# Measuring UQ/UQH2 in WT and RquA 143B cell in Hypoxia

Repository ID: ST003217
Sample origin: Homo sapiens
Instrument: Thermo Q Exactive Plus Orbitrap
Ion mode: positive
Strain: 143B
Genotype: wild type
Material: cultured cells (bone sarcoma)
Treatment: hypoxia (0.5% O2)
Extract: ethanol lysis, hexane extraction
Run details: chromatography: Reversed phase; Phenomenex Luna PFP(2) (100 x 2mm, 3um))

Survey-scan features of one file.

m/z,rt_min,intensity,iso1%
801.675,9.75,1.9e5,-
815.709,9.75,2.7e6,-
817.706,9.75,3.5e5,-
613.616,9.75,3.4e5,-
838.650,9.75,2.2e5,-
722.603,9.75,3.3e5,-
708.534,9.76,2.8e5,-
748.639,9.77,3.7e5,-
764.615,9.77,2.5e5,-
708.553,9.77,2.2e5,-
722.590,9.78,2.5e5,-
748.623,9.88,2.2e5,-
774.652,9.95,6.7e5,-
811.620,9.95,2.5e5,-
774.628,9.97,6.7e5,-
764.631,9.98,1.9e5,-
